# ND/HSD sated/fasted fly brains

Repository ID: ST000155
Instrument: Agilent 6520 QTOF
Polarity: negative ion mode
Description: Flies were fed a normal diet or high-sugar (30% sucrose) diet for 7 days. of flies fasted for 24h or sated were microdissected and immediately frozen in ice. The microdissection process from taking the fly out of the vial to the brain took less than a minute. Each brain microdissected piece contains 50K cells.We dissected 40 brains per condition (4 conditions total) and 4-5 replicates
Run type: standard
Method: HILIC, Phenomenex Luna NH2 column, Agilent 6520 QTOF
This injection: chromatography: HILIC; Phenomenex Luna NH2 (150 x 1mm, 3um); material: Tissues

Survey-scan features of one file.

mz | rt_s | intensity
423.092 | 521 | 4.5e2
212.073 | 522 | 7.3e2
312.985 | 522 | 6.0e2
199.168 | 523 | 9.7e2
138.937 | 523 | 6.6e2
390.814 | 523 | 5.0e2
126.905 | 524 | 5.1e2
293.888 | 525 | 8.4e2
370.867 | 525 | 7.6e2
196.906 | 525 | 6.7e2
366.886 | 526 | 1.1e3
214.913 | 527 | 1.1e3
1031.977 | 527 | 7.9e2
312.899 | 527 | 6.3e2
209.932 | 527 | 5.9e2
230.986 | 527 | 5.7e2
293.892 | 528 | 8.7e2
248.043 | 528 | 7.5e2
268.156 | 528 | 6.8e2
250.147 | 528 | 6.1e2
380.977 | 528 | 5.1e2
350.852 | 528 | 4.9e2
114.925 | 529 | 9.3e2
138.018 | 529 | 5.3e2
180.991 | 529 | 4.7e2
958.972 | 530 | 1.1e3
315.251 | 530 | 5.9e2
134.974 | 530 | 5.2e2
287.911 | 531 | 1.1e3
327.013 | 531 | 8.2e2
241.217 | 531 | 6.1e2
352.852 | 533 | 8.8e2
272.881 | 533 | 8.8e2
807.990 | 533 | 7.6e2
1062.018 | 533 | 4.5e2
370.872 | 534 | 1.1e3
209.070 | 535 | 8.5e2
274.880 | 535 | 8.5e2
211.064 | 535 | 4.9e2
330.984 | 535 | 4.9e2
